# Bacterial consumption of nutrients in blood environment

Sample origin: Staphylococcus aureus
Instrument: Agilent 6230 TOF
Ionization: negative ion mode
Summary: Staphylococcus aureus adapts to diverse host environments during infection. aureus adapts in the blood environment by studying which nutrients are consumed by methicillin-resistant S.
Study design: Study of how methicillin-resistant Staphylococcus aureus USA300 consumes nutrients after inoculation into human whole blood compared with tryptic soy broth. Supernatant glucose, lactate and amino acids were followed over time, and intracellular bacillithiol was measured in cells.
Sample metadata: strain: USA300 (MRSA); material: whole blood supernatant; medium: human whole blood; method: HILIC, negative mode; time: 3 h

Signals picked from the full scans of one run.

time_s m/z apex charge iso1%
120 174.947 3.0e4 - -
120 407.132 2.7e4 - -
120 182.035 2.2e4 - -
120 165.023 2.2e4 - -
120 178.884 1.5e4 - -
120 88.987 1.4e4 - -
120 398.110 1.4e4 - -
120 159.019 1.2e4 - -
120 208.015 1.2e4 - -
120 490.130 1.2e4 - -
120 711.107 1.1e4 - -
120 245.037 1.0e4 - -
120 171.060 1.0e4 - -
120 536.014 9.7e3 - -
120 295.130 9.6e3 - -
120 175.022 8.7e3 - -
120 652.236 8.5e3 - -
120 100.003 8.2e3 - -
120 138.886 8.2e3 - -
120 497.296 7.9e3 - -
120 187.942 7.2e3 - -
120 530.232 7.1e3 - -
121 314.903 3.6e4 - -
121 171.006 2.8e4 - -
121 180.032 2.1e4 - -
121 384.082 1.8e4 - -
121 503.255 1.7e4 - -
121 582.180 1.5e4 - -
121 809.081 1.2e4 - -
121 78.918 1.2e4 - -
121 221.951 1.2e4 - -
121 499.154 1.0e4 - -
121 236.093 1.0e4 - -
121 252.922 1.0e4 - -
121 147.025 1.0e4 - -
121 478.228 9.8e3 - -
121 566.220 9.7e3 - -
121 323.163 9.5e3 - -
121 624.808 9.0e3 - -
121 371.988 8.3e3 - -
121 337.192 7.7e3 - -
121 685.259 7.6e3 - -
121 342.052 7.0e3 - -
121 486.139 6.3e3 - -
122 819.423 1.7e4 1 66
122 620.268 1.5e4 - -
122 365.047 1.4e4 - -
122 566.226 8.4e3 - -
122 635.056 7.1e3 - -
122 547.232 6.4e3 - -
122 540.221 6.4e3 - -
122 387.072 6.2e3 - -
123 198.024 3.0e4 - -
123 535.235 2.4e4 - -
123 649.255 1.8e4 - -
123 681.348 1.3e4 - -
123 697.339 1.0e4 - -
123 400.077 9.6e3 - -
123 727.348 9.3e3 - -
123 537.226 8.9e3 - -
123 559.216 7.4e3 - -
124 391.982 3.4e4 - -
124 483.125 3.0e4 1 30
124 612.291 1.6e4 - -
124 917.401 1.2e4 - -
124 608.835 1.2e4 - -
124 747.235 9.2e3 - -
124 454.125 8.6e3 - -
124 711.353 8.1e3 - -
124 599.271 7.2e3 - -
124 565.262 7.1e3 - -
124 683.326 7.1e3 - -
124 543.139 7.1e3 - -
124 971.171 6.4e3 - -
124 589.021 6.3e3 - -
125 491.038 1.3e4 - -
125 729.875 1.2e4 - -
125 626.304 9.3e3 - -
125 707.895 6.2e3 - -
125 518.219 6.2e3 - -
126 393.069 2.8e4 - -
126 249.965 1.3e4 - -
126 1117.025 6.6e3 - -
127 479.201 1.5e4 - -
127 827.851 8.1e3 - -
127 434.862 7.8e3 - -
127 708.976 6.9e3 - -
127 316.004 6.9e3 - -
128 609.916 2.7e4 - -
128 669.985 2.5e4 - -
128 413.964 2.0e4 - -
128 532.840 2.0e4 - -
128 522.224 1.5e4 - -
128 572.006 1.5e4 - -
128 277.033 1.5e4 - -
128 292.067 1.2e4 - -
128 217.041 1.2e4 - -
128 294.868 9.8e3 - -
128 527.914 8.2e3 - -
128 610.996 8.1e3 - -
128 852.292 7.0e3 - -
129 233.948 1.7e4 - -
129 256.090 1.6e4 - -
129 873.192 7.2e3 - -
129 1092.050 6.2e3 - -
129 496.182 6.2e3 - -
129 911.185 6.1e3 - -
130 728.793 2.1e4 - -
130 535.222 1.9e4 - -
130 507.119 1.9e4 - -
130 1017.971 1.7e4 - -
130 519.250 1.2e4 - -
130 631.899 8.7e3 - -
130 264.983 8.2e3 - -
130 297.011 6.5e3 - -
130 1063.934 6.2e3 - -
131 142.927 3.7e4 - -
131 693.251 3.4e4 1 38
131 735.337 3.3e4 1 43
131 721.321 3.1e4 1 39
131 146.922 2.8e4 - -
131 749.350 2.3e4 1 46
131 519.192 1.9e4 - -
131 523.185 1.7e4 - -
131 146.955 1.7e4 - -
131 426.160 1.4e4 - -
131 412.146 1.4e4 - -
131 707.308 1.4e4 - -
131 130.927 1.3e4 - -
131 278.015 1.3e4 - -
131 646.790 1.1e4 - -
131 414.869 9.2e3 - -
131 485.140 9.1e3 - -
131 810.173 8.3e3 - -
131 908.148 7.7e3 - -
131 366.959 7.5e3 - -
131 799.531 7.0e3 - -
131 1012.655 6.9e3 - -
131 548.814 6.5e3 - -
131 848.752 6.3e3 - -
131 416.860 6.1e3 - -
132 439.166 2.7e4 - -
132 667.237 1.6e4 - -
132 765.210 1.6e4 - -
132 763.367 9.5e3 - -
132 1115.950 7.5e3 - -
132 504.156 7.2e3 - -
132 154.925 7.0e3 - -
132 435.162 6.2e3 - -
133 215.031 1.6e4 - -
133 463.226 8.7e3 - -
133 809.081 7.9e3 - -
133 711.107 7.0e3 - -
133 602.216 6.3e3 - -
133 379.090 6.2e3 - -
134 635.872 2.9e4 - -
134 494.172 1.3e4 - -
134 755.831 1.0e4 - -
134 636.949 8.9e3 - -
134 516.997 7.1e3 - -
135 515.914 3.1e4 - -
135 699.188 2.4e4 1 37
135 760.889 1.2e4 - -
135 657.856 1.1e4 - -
135 130.950 9.8e3 - -
135 289.002 8.7e3 - -
135 621.274 6.8e3 - -
135 649.262 6.6e3 - -
136 520.206 1.3e4 - -
136 634.289 1.2e4 1 43
136 453.137 1.1e4 - -
136 156.997 1.1e4 - -
136 242.072 8.0e3 - -
136 602.211 7.7e3 - -
136 544.031 7.5e3 - -
136 606.258 6.4e3 - -
136 291.049 6.4e3 - -
137 542.951 1.8e4 - -
137 787.924 1.5e4 - -
137 343.022 1.2e4 - -
137 714.425 8.0e3 - -
137 885.905 8.0e3 - -
137 825.928 6.4e3 - -
138 554.252 2.7e4 - -
138 367.095 1.4e4 - -
138 912.941 1.2e4 - -
138 540.229 9.2e3 - -
138 654.448 9.2e3 - -
138 245.039 9.0e3 - -
138 779.465 8.4e3 - -
138 890.964 8.4e3 - -
138 605.458 8.3e3 - -
138 433.111 7.4e3 - -
138 727.946 7.1e3 - -
138 665.438 6.7e3 - -
138 794.985 6.6e3 - -
139 260.044 1.6e4 - -
139 1037.977 1.3e4 - -
139 510.072 9.9e3 - -
139 730.474 9.0e3 - -
139 447.203 8.4e3 - -
139 616.449 6.5e3 - -
140 126.003 3.6e4 - -
140 820.018 3.3e4 1 27
140 1056.927 2.8e4 - -
140 792.981 2.7e4 - -
140 722.041 2.2e4 - -
140 917.996 1.7e4 1 41
140 945.031 1.5e4 - -
140 368.980 1.4e4 - -
140 744.010 1.2e4 - -
140 624.065 1.1e4 - -
140 510.152 1.0e4 - -
140 1045.013 9.5e3 - -
140 681.484 9.2e3 - -
140 464.212 9.2e3 - -
140 1092.035 8.9e3 - -
140 855.490 8.4e3 - -
140 1045.987 7.6e3 - -
140 1015.990 7.6e3 - -
140 1043.012 7.5e3 - -
140 1070.048 7.3e3 - -
140 866.481 6.4e3 - -
140 901.959 6.3e3 - -
141 466.123 3.4e4 - -
141 499.053 2.8e4 - -
141 271.003 2.1e4 - -
141 619.004 2.1e4 - -
141 493.995 1.9e4 - -
141 716.979 1.6e4 - -
141 814.962 1.6e4 - -
141 841.991 1.5e4 1 43
141 847.055 1.5e4 - -
141 939.976 1.2e4 - -
141 235.995 9.5e3 - -
141 806.499 7.8e3 2 78
141 1054.983 7.3e3 - -
141 852.961 7.3e3 - -
141 501.052 7.0e3 - -
141 521.030 7.0e3 - -
141 1064.989 6.8e3 - -
141 659.175 6.6e3 - -
141 839.443 6.3e3 - -
141 724.040 6.1e3 - -
142 591.969 2.3e4 - -
142 1026.969 6.8e3 - -
142 697.312 6.6e3 - -
143 466.956 2.2e4 - -
143 689.946 2.1e4 - -
143 1035.817 7.3e3 - -
144 564.933 2.9e4 - -
144 555.254 1.0e4 - -
144 577.065 7.1e3 - -
144 836.943 6.4e3 - -
145 292.068 1.9e4 - -
145 653.303 1.4e4 1 42
145 760.890 7.4e3 - -
145 379.085 6.5e3 - -
145 720.290 6.5e3 - -
145 387.109 6.2e3 - -
146 256.090 2.4e4 - -
146 537.064 2.0e4 - -
146 596.297 2.0e4 1 43
146 532.254 1.5e4 - -
146 219.045 9.0e3 - -
146 421.141 8.5e3 - -
147 569.266 2.2e4 - -
147 439.172 1.8e4 - -
147 782.870 6.5e3 - -
148 133.922 2.9e4 - -
148 390.889 2.6e4 - -
148 133.945 2.3e4 - -
148 479.219 2.0e4 1 33
148 217.045 1.9e4 - -
148 635.873 1.9e4 - -
148 307.002 1.7e4 - -
148 481.169 1.6e4 - -
148 489.134 1.6e4 - -
148 146.953 1.5e4 - -
148 503.160 1.4e4 1 45
148 595.273 1.4e4 - -
148 488.134 1.4e4 - -
148 546.269 1.3e4 - -
148 721.318 1.2e4 1 59
148 212.968 1.2e4 - -
148 279.047 1.1e4 - -
148 625.283 1.0e4 1 44
148 407.136 9.4e3 - -
148 508.240 8.9e3 - -
148 518.231 8.8e3 - -
148 475.111 8.6e3 - -
148 334.884 8.0e3 - -
148 560.277 7.6e3 - -
148 572.003 7.3e3 - -
149 507.253 2.8e4 - -
149 693.251 2.6e4 - -
149 630.816 1.6e4 - -
149 657.854 1.6e4 - -
149 735.335 1.5e4 1 46
149 515.167 1.4e4 - -
149 535.225 1.4e4 - -
149 363.116 1.2e4 - -
149 266.973 1.2e4 - -
149 294.921 1.2e4 - -
149 755.833 1.1e4 - -
149 749.349 9.5e3 - -
149 523.086 9.2e3 - -
149 141.922 7.5e3 - -
149 707.308 6.9e3 - -
149 512.825 6.8e3 - -
149 295.129 6.6e3 - -
149 431.209 6.5e3 - -
149 393.112 6.5e3 - -
149 622.262 6.2e3 - -
150 314.904 2.7e4 - -
150 785.516 2.3e4 1 55
150 510.859 2.1e4 - -
150 532.839 1.6e4 - -
150 519.201 1.5e4 - -
150 160.970 1.2e4 - -
150 598.258 1.2e4 - -
150 534.249 1.2e4 - -
150 264.937 1.1e4 - -
150 471.133 1.1e4 - -
150 434.863 9.6e3 - -
150 352.892 9.5e3 - -
150 204.977 9.1e3 - -
150 367.108 8.5e3 - -
150 336.886 7.8e3 - -
150 272.926 7.6e3 - -
150 288.995 7.5e3 - -
150 428.859 7.3e3 - -
150 474.113 6.9e3 - -
150 278.017 6.6e3 - -
151 501.144 3.1e4 - -
151 771.500 2.6e4 1 64
151 116.927 2.0e4 - -
151 254.984 1.6e4 - -
151 266.969 1.4e4 - -
151 254.914 1.3e4 - -
151 485.148 1.2e4 - -
151 268.986 1.2e4 - -
151 559.876 1.2e4 - -
151 216.927 1.2e4 - -
151 533.223 1.1e4 - -
151 467.153 1.0e4 - -
151 154.925 9.6e3 - -
151 601.215 8.7e3 - -
151 477.223 8.6e3 - -
151 436.278 8.1e3 - -
151 455.113 8.0e3 - -
151 765.212 7.6e3 - -
151 183.000 7.4e3 - -
151 849.340 7.1e3 - -
151 180.031 7.1e3 - -
151 474.118 6.2e3 - -
152 439.919 2.9e4 - -
152 154.967 1.6e4 - -
152 578.283 1.6e4 - -
152 178.839 1.4e4 - -
152 212.923 1.4e4 - -
152 757.485 1.1e4 1 60
152 461.901 1.0e4 - -
152 469.146 8.6e3 - -
152 509.075 8.5e3 - -
152 235.991 7.1e3 - -
152 482.176 6.8e3 - -
152 641.296 6.6e3 - -
153 237.988 2.4e4 - -
153 441.104 1.5e4 - -
153 684.891 1.2e4 - -
153 171.058 8.8e3 - -
153 252.995 6.8e3 - -
154 586.915 1.2e4 - -
154 519.211 1.0e4 - -
154 312.059 9.0e3 - -
154 277.036 8.8e3 - -
154 526.254 6.3e3 - -
155 466.957 2.8e4 - -
155 689.948 2.0e4 - -
155 478.286 1.3e4 - -
155 912.947 8.4e3 - -
155 836.946 6.5e3 - -
155 659.179 6.3e3 - -
156 667.970 2.2e4 - -
156 339.097 1.4e4 - -
156 625.291 1.3e4 - -
156 814.965 1.2e4 - -
156 611.271 8.7e3 1 58
156 605.318 7.7e3 - -
156 325.078 6.9e3 - -
157 569.989 2.3e4 - -
157 1053.877 1.5e4 - -
157 1037.986 1.3e4 - -
157 792.992 1.1e4 - -
157 601.211 1.1e4 - -
157 603.302 9.5e3 - -
157 1058.900 9.2e3 - -
157 362.943 6.8e3 - -
158 820.018 2.6e4 1 25
